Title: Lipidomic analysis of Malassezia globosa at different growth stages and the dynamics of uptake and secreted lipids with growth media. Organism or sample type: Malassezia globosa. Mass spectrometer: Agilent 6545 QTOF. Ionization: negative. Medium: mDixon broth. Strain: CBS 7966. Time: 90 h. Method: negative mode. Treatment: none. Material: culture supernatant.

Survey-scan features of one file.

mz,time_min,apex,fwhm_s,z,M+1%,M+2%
338.271,4.25,1.0e5,4,1,21,3
967.003,4.32,2.0e4,103,-,-,-
168.836,4.35,2.7e3,27,-,-,-
326.271,4.45,4.6e3,4,1,32,-
271.229,4.46,3.5e3,5,1,26,-
338.271,4.46,4.9e3,6,1,33,-
125.900,4.56,2.7e3,2,-,-,-
838.585,4.59,3.3e3,4,1,63,19
297.245,4.69,4.9e3,4,1,22,-
838.584,4.78,3.3e3,4,1,52,20
326.271,4.79,4.0e3,4,1,26,-
352.287,4.98,2.7e3,3,1,22,-
297.245,5.08,2.7e3,4,1,28,-
1033.988,5.13,9.4e4,70,-,-,-
797.559,5.27,4.8e3,4,1,63,20
301.218,5.30,4.0e3,4,1,31,-
340.287,5.93,4.9e4,4,1,23,3
445.319,6.01,4.2e3,4,-,-,-
489.346,6.06,4.7e3,3,1,27,-
533.371,6.09,4.7e3,4,1,36,12
577.397,6.10,3.7e3,4,1,38,-
621.424,6.10,3.5e3,4,1,50,12
665.451,6.10,2.7e3,3,1,46,-
327.234,6.20,3.2e3,3,-,-,-
202.019,6.22,3.1e3,28,-,-,-
253.218,6.23,4.1e3,4,1,29,-
299.260,6.27,4.8e3,5,1,34,-
339.201,6.44,5.3e3,4,1,27,9
311.170,6.44,3.8e3,3,1,20,-
325.186,6.44,5.5e3,4,1,26,-
303.234,6.48,1.2e4,3,1,23,-
136.862,6.50,2.7e3,6,-,-,-
982.990,6.53,2.7e3,10,-,-,-
299.260,6.56,2.9e3,3,1,21,-
822.590,6.57,5.1e3,3,1,67,21
279.234,6.67,3.7e4,3,1,23,3
329.250,6.71,3.6e3,3,1,35,-
781.564,6.90,3.5e3,3,1,59,22
202.019,6.97,4.3e3,35,-,-,-
131.014,7.00,7.1e3,51,-,-,-
781.564,7.00,5.9e3,3,1,56,22
157.015,7.00,2.8e3,37,-,-,-
203.016,7.02,4.4e3,38,-,-,-
204.018,7.12,4.4e3,50,-,-,-
130.996,7.13,4.4e3,34,-,-,-
487.310,7.13,3.5e3,31,-,-,-
982.990,7.13,2.9e3,37,1,30,-
159.009,7.13,1.2e4,51,-,-,-
130.000,7.16,3.0e3,6,-,-,-
1033.988,7.20,7.7e4,107,-,-,-
205.014,7.23,5.3e3,50,-,-,-
130.017,7.24,4.9e3,46,-,-,-
158.012,7.25,9.5e3,52,-,-,-
175.003,7.26,2.9e3,5,1,22,-
417.323,7.32,2.6e3,5,1,33,-
437.311,7.32,5.2e3,3,-,-,-
305.249,7.32,4.3e3,2,-,-,-
255.234,7.33,1.8e5,3,1,17,2
293.178,7.33,5.1e3,3,1,19,-
423.295,7.33,4.1e3,3,1,28,-
325.185,7.33,1.3e4,3,1,25,7
339.201,7.33,9.6e3,3,1,26,7
311.170,7.33,9.4e3,3,1,25,-
415.251,7.33,5.2e3,4,1,33,19
409.280,7.33,3.4e3,3,1,33,-
511.475,7.33,3.3e3,3,-,-,-
387.238,7.33,3.1e3,2,1,24,-
265.148,7.33,2.6e3,2,-,-,-
414.254,7.34,3.5e3,4,-,-,-
337.207,7.34,2.6e3,2,1,25,-
239.060,7.34,2.6e3,5,-,-,-
745.612,7.34,2.6e3,4,-,-,-
130.997,7.38,4.1e3,9,-,-,-
159.008,7.39,1.2e4,9,-,-,-
205.014,7.40,4.8e3,8,-,-,-
158.012,7.41,8.8e3,9,-,-,-
130.017,7.41,4.1e3,9,-,-,-
157.015,7.43,2.8e3,9,-,-,-
131.014,7.43,5.9e3,9,-,-,-
130.000,7.43,2.8e3,8,-,-,-
202.019,7.44,3.3e3,9,-,-,-
203.016,7.46,3.9e3,9,-,-,-
132.868,7.47,3.2e3,8,-,-,-
487.311,7.48,4.0e3,8,-,-,-
204.018,7.48,3.7e3,9,-,-,-
134.865,7.48,3.0e3,9,-,-,-
417.323,7.52,2.8e3,4,-,-,-
223.029,7.53,3.3e3,5,1,21,-
313.080,7.53,6.1e3,4,-,-,-
563.507,7.54,6.0e3,3,1,38,10
239.060,7.54,3.5e3,5,-,-,-
745.613,7.54,3.3e3,4,1,67,15
281.250,7.54,3.1e5,3,1,21,2
325.186,7.54,1.1e4,3,1,25,9
339.201,7.54,8.4e3,3,1,25,6
441.267,7.54,6.3e3,3,1,32,-
293.179,7.54,4.9e3,3,1,21,-
440.270,7.54,4.8e3,3,-,-,-
437.311,7.54,3.9e3,4,1,33,-
423.296,7.54,2.9e3,3,1,34,-
282.286,7.54,2.8e3,3,-,-,-
311.170,7.55,8.7e3,3,1,22,-
451.327,7.55,4.9e3,3,1,33,-
165.041,7.57,3.8e3,5,1,21,-
726.533,7.71,4.9e3,4,1,53,20
745.613,7.81,7.1e3,23,-,-,-
746.616,8.00,3.5e3,26,-,-,-
174.007,8.14,2.7e3,14,-,-,-
175.004,8.21,3.3e3,55,-,-,-
702.534,8.29,1.7e4,3,1,52,15
203.016,8.29,4.9e3,65,-,-,-
982.990,8.31,2.8e3,57,-,-,-
202.019,8.45,4.5e3,64,-,-,-
728.549,8.46,1.0e4,4,1,58,19
1033.988,8.57,8.3e4,65,-,-,-
130.000,8.63,4.0e3,24,-,-,-
283.265,8.68,3.5e4,3,1,21,3
165.041,8.69,4.5e3,3,1,16,-
443.282,8.69,3.1e3,4,-,-,-
661.441,8.70,4.1e3,3,1,47,-
147.009,8.80,2.7e3,4,-,-,-
132.868,8.83,3.4e3,7,-,-,-
325.186,8.86,2.7e3,6,-,-,-
479.358,8.87,4.1e3,4,1,39,9
165.041,8.87,3.1e3,3,-,-,-
311.170,8.88,2.6e3,4,-,-,-
514.325,8.91,3.2e3,4,-,-,-
134.865,8.94,3.0e3,10,-,-,-
1033.988,9.08,8.0e4,114,-,-,-
710.539,9.11,5.3e3,4,1,47,16
730.565,9.47,5.6e3,4,1,49,17
686.538,9.60,3.9e3,4,-,-,-
712.554,9.73,2.8e3,4,1,59,18
686.538,9.92,1.5e4,4,1,49,15
712.555,10.08,9.6e3,4,1,53,16
645.512,10.13,7.5e3,5,1,45,12
671.528,10.34,3.1e3,5,1,67,20
714.570,11.34,3.3e3,5,1,60,27
187.004,11.35,3.4e3,2,-,-,-
1033.988,11.50,8.0e4,64,-,-,-
545.349,11.70,3.0e3,5,1,38,-
201.023,11.74,2.6e3,9,-,-,-
729.618,11.83,7.8e3,8,-,-,-
730.621,11.86,4.0e3,9,-,-,-
119.036,11.95,3.4e3,15,-,-,-
147.008,12.16,2.6e3,2,-,-,-
233.009,12.56,2.7e3,51,-,-,-
675.523,12.60,2.7e3,5,1,44,17
629.517,12.75,2.1e4,5,1,41,12
157.015,12.82,3.4e3,17,-,-,-
655.533,12.92,7.6e3,6,1,52,17
982.990,12.97,2.8e3,77,-,-,-
1175.780,13.05,9.8e3,5,1,73,33
1033.988,13.13,7.9e4,85,-,-,-
202.998,13.28,3.2e3,2,-,-,-
202.001,13.28,2.6e3,2,-,-,-
1027.869,13.88,7.6e3,5,1,62,27
202.019,13.92,4.8e3,411,-,-,-
129.021,14.06,2.6e3,2,-,-,-
607.460,14.18,2.8e3,7,-,-,-
1033.988,14.92,7.3e4,104,-,-,-
159.009,15.12,1.4e4,531,-,-,-
130.017,15.12,6.8e3,198,-,-,-
205.014,15.14,6.1e3,195,-,-,-
325.186,15.14,2.9e3,12,-,-,-
131.014,15.15,9.2e3,392,-,-,-
187.004,15.16,3.0e3,35,-,-,-
311.170,15.16,3.0e3,5,-,-,-
339.201,15.16,2.6e3,7,-,-,-
129.021,15.22,2.7e3,11,-,-,-
175.003,15.22,4.5e3,187,-,-,-
158.012,15.23,1.2e4,528,-,-,-
204.018,15.24,4.0e3,133,-,-,-
130.000,15.26,5.7e3,40,-,-,-
203.016,15.28,4.8e3,105,-,-,-
174.007,16.03,3.7e3,40,-,-,-
130.996,16.05,9.7e3,303,-,-,-
1033.988,16.21,7.5e4,78,-,-,-
113.003,16.30,2.6e3,7,-,-,-
103.002,16.45,3.5e3,4,-,-,-
485.316,16.49,2.9e3,10,-,-,-
529.465,16.51,6.1e3,5,-,-,-
417.323,16.51,2.6e3,17,-,-,-
339.201,16.52,2.9e3,10,-,-,-
514.326,16.52,5.4e3,161,-,-,-
186.007,16.55,2.7e3,6,-,-,-
727.502,16.67,3.3e3,6,-,-,-
104.997,17.01,3.1e3,2,-,-,-
713.623,17.16,2.8e3,6,1,71,21
515.323,17.21,7.1e3,264,-,-,-
147.009,17.27,2.8e3,31,-,-,-
531.318,17.37,3.0e3,125,-,-,-
165.041,17.62,2.8e3,4,-,-,-
516.325,17.64,3.7e3,84,-,-,-
119.036,17.87,3.7e3,4,-,-,-
175.003,18.03,3.4e3,4,-,-,-
685.546,18.14,4.4e3,6,-,-,-
755.533,18.15,4.9e3,6,1,52,28
147.008,18.40,2.6e3,10,-,-,-
239.060,18.46,3.0e3,6,-,-,-
165.041,18.48,2.6e3,5,-,-,-
530.321,18.55,2.6e3,47,-,-,-
461.311,18.58,3.6e3,41,-,-,-
1011.873,18.94,3.5e3,6,-,-,-
223.028,19.22,2.6e3,6,1,19,-
239.060,19.24,3.5e3,7,-,-,-
165.041,19.24,2.6e3,7,-,-,-
143.901,19.28,2.6e3,22,-,-,-
147.008,19.31,2.6e3,4,-,-,-
489.314,19.44,3.9e3,203,-,-,-
713.578,19.48,4.2e3,5,-,-,-
783.565,19.50,3.9e3,6,-,-,-
239.060,19.94,2.8e3,8,-,-,-
967.003,20.22,1.3e4,77,-,-,-
103.002,20.29,3.3e3,19,-,-,-
119.036,20.31,4.1e3,23,-,-,-
514.326,20.41,3.2e3,39,-,-,-
461.312,20.49,2.7e3,35,-,-,-
473.313,20.56,3.0e3,14,1,40,-
187.004,20.57,3.2e3,11,-,-,-
239.060,20.57,3.1e3,6,-,-,-
165.041,20.58,3.8e3,5,-,-,-
204.997,20.60,2.9e3,7,-,-,-
325.185,20.81,4.7e3,188,-,-,-
103.002,21.01,3.1e3,24,-,-,-
311.170,21.03,3.5e3,80,-,-,-
461.311,21.11,2.7e3,34,-,-,-
239.060,21.15,3.2e3,7,1,26,-
1455.337,21.16,2.8e3,5,1,101,55
223.029,21.16,3.8e3,7,-,-,-
339.201,21.19,3.6e3,124,-,-,-
132.923,21.28,2.9e3,9,-,-,-
473.313,21.35,4.2e3,14,-,-,-
457.300,21.36,7.7e3,4,1,29,-
565.380,21.36,3.0e3,4,1,42,-
657.394,21.36,8.2e3,3,1,37,10
429.268,21.36,5.4e3,3,1,33,-
417.324,21.36,4.4e3,5,1,33,12
204.997,21.36,4.0e3,9,-,-,-
761.600,21.37,3.3e3,4,1,62,32
223.029,21.37,2.6e3,5,-,-,-
219.049,21.38,3.1e3,8,-,-,-
445.318,21.38,3.5e3,8,-,-,-
459.315,21.39,3.5e3,5,-,-,-
187.004,21.39,2.7e3,10,-,-,-
239.060,21.67,3.1e3,5,1,27,-
165.041,21.71,2.8e3,6,-,-,-
1530.355,21.81,2.9e3,6,-,-,-
514.326,21.89,2.8e3,30,-,-,-
515.323,21.90,3.8e3,33,-,-,-
103.002,21.94,2.6e3,26,-,-,-
488.313,21.96,1.2e4,35,-,-,-
417.323,22.04,4.3e3,8,-,-,-
165.041,22.05,2.8e3,12,-,-,-
187.004,22.05,3.1e3,9,-,-,-
429.269,22.06,9.6e3,5,-,-,-
459.315,22.06,4.8e3,7,-,-,-
761.600,22.06,5.5e3,6,1,66,-
290.055,22.06,2.7e3,4,-,-,-
657.395,22.07,2.1e4,5,1,44,12
565.380,22.07,4.1e3,6,1,51,19
239.060,22.07,3.8e3,13,-,-,-
501.363,22.07,2.7e3,5,1,41,-
457.300,22.07,1.9e4,5,1,27,-
473.313,22.07,5.8e3,12,-,-,-
456.303,22.07,4.6e3,5,-,-,-
219.049,22.07,4.3e3,9,-,-,-
291.051,22.07,2.9e3,5,-,-,-
204.001,22.07,2.8e3,6,-,-,-
204.997,22.08,5.6e3,9,-,-,-
223.029,22.08,3.7e3,6,-,-,-
428.272,22.08,3.0e3,5,-,-,-
430.272,22.08,2.7e3,6,-,-,-
460.317,22.08,2.6e3,8,-,-,-
445.319,22.10,3.6e3,8,-,-,-
233.010,22.10,2.6e3,7,-,-,-
313.079,22.18,2.6e3,11,-,-,-
103.002,22.33,2.6e3,11,-,-,-
514.326,22.41,2.7e3,24,-,-,-
486.313,22.57,2.1e4,32,-,-,-
489.314,22.61,4.0e3,32,-,-,-
515.323,22.61,3.8e3,30,-,-,-
239.060,22.68,7.2e3,5,-,-,-
165.041,22.68,4.8e3,6,1,20,13
501.362,22.68,3.4e3,7,-,-,-
456.303,22.69,4.7e3,7,-,-,-
659.401,22.69,2.9e3,7,-,-,-
223.029,22.69,5.0e3,7,-,-,-
204.001,22.69,2.7e3,10,-,-,-
761.600,22.70,8.2e3,7,1,74,33
219.049,22.70,6.7e3,7,-,-,-
565.381,22.70,4.7e3,8,-,-,-
313.079,22.70,3.9e3,7,-,-,-
297.048,22.70,3.4e3,6,1,24,28
657.395,22.71,2.1e4,7,1,49,-
457.300,22.71,1.9e4,6,1,27,-
204.997,22.71,5.5e3,10,-,-,-
291.052,22.71,5.1e3,5,1,12,-
290.055,22.71,4.2e3,4,-,-,-
429.268,22.71,1.1e4,7,1,23,7
218.053,22.71,3.1e3,8,-,-,-
130.000,22.72,4.8e3,13,-,-,-
529.464,22.72,2.9e3,4,1,42,-
187.004,22.72,2.7e3,15,-,-,-
474.316,22.72,2.6e3,8,1,28,-
445.319,22.73,3.8e3,11,-,-,-
428.272,22.73,2.9e3,6,-,-,-
459.315,22.74,5.5e3,10,-,-,-
417.323,22.74,5.2e3,9,-,-,-
105.017,22.77,2.6e3,9,-,-,-
1676.393,22.94,2.8e3,6,1,124,-
115.921,23.01,3.6e3,33,-,-,-
514.326,23.04,2.9e3,22,-,-,-
487.310,23.17,4.2e4,33,-,-,-
485.317,23.20,3.4e3,26,-,-,-
459.315,23.24,6.0e3,11,-,-,-
417.323,23.25,5.3e3,10,-,-,-
659.401,23.27,2.9e3,7,-,-,-
529.464,23.27,2.6e3,5,-,-,-
429.268,23.27,1.1e4,7,1,27,8
218.053,23.27,4.9e3,7,-,-,-
458.308,23.27,4.3e3,6,-,-,-
204.001,23.27,3.8e3,6,-,-,-
191.000,23.27,3.0e3,5,-,-,-
290.055,23.28,5.1e3,5,-,-,-
761.601,23.28,9.4e3,8,-,-,-
204.997,23.28,6.5e3,9,-,-,-
291.051,23.28,6.2e3,7,1,15,-
239.060,23.28,4.3e3,6,-,-,-
428.272,23.28,3.1e3,7,-,-,-
105.017,23.28,2.9e3,5,-,-,-
763.602,23.28,2.7e3,8,1,55,-
657.395,23.29,1.9e4,8,-,-,-
223.029,23.29,4.0e3,8,-,-,-
165.041,23.29,3.1e3,8,-,-,-
144.052,23.29,2.6e3,4,-,-,-
457.300,23.29,1.7e4,7,-,-,-
219.049,23.29,9.1e3,5,1,9,-
565.380,23.29,5.1e3,9,1,46,-
145.049,23.29,3.8e3,3,-,-,-
658.398,23.30,8.4e3,9,-,-,-
762.603,23.30,6.6e3,8,-,-,-
456.303,23.31,4.4e3,6,-,-,-
297.048,23.31,2.9e3,7,-,-,-
187.003,23.32,3.0e3,11,-,-,-
501.362,23.33,3.8e3,8,-,-,-
458.315,23.33,3.5e3,5,-,-,-
460.317,23.33,3.1e3,10,-,-,-
413.309,23.34,2.7e3,7,-,-,-
515.323,23.60,3.3e3,26,-,-,-
458.315,23.77,3.6e3,4,-,-,-
105.017,23.78,2.8e3,12,-,-,-
657.395,23.79,1.6e4,11,1,48,-
565.380,23.79,5.3e3,8,-,-,-
219.049,23.80,9.4e3,7,1,10,-
204.000,23.80,3.7e3,7,-,-,-
1175.778,23.80,2.7e3,5,-,-,-
233.009,23.80,2.6e3,13,-,-,-
165.041,23.80,6.8e3,5,-,-,-
313.079,23.80,6.2e3,4,1,30,-
529.465,23.80,2.8e3,5,-,-,-
457.300,23.81,1.3e4,8,1,28,-
223.029,23.81,7.1e3,9,-,-,-
290.055,23.81,5.8e3,5,-,-,-
145.049,23.81,4.3e3,6,-,-,-
186.007,23.81,2.6e3,7,-,-,-
239.060,23.81,7.9e3,5,1,23,19
429.268,23.81,7.8e3,7,-,-,-
204.997,23.81,6.0e3,12,-,-,-
456.303,23.81,3.3e3,8,-,-,-
144.052,23.81,2.6e3,4,-,-,-
291.051,23.82,8.0e3,6,1,10,-
218.053,23.82,5.2e3,5,-,-,-
191.000,23.82,3.7e3,6,-,-,-
761.600,23.84,1.2e4,8,1,63,-
371.067,23.85,3.9e3,6,-,-,-
297.048,23.86,4.9e3,6,1,33,24
187.003,23.86,2.7e3,11,-,-,-
1823.432,23.87,8.9e3,4,1,171,-
458.316,24.15,3.1e3,7,-,-,-
566.383,24.16,3.2e3,12,-,-,-
1898.452,24.17,2.6e4,3,1,149,-
1897.450,24.17,1.4e4,3,-,-,-
457.300,24.17,1.1e4,13,-,-,-
371.067,24.17,5.0e3,5,1,32,27
304.051,24.17,3.0e3,4,-,-,-
291.051,24.19,1.1e4,5,-,-,-
218.053,24.19,7.6e3,4,-,-,-
191.001,24.19,4.4e3,5,-,-,-
105.017,24.19,3.7e3,6,-,-,-
219.049,24.19,1.4e4,6,-,-,-
529.465,24.19,3.6e3,7,-,-,-
1175.779,24.19,3.2e3,5,1,81,-
290.055,24.20,8.1e3,6,-,-,-
144.052,24.20,3.2e3,4,-,-,-
318.103,24.20,2.8e3,3,-,-,-
305.048,24.20,2.7e3,6,-,-,-
265.052,24.20,2.6e3,4,-,-,-
145.049,24.20,4.3e3,6,-,-,-
458.306,24.21,3.2e3,4,-,-,-
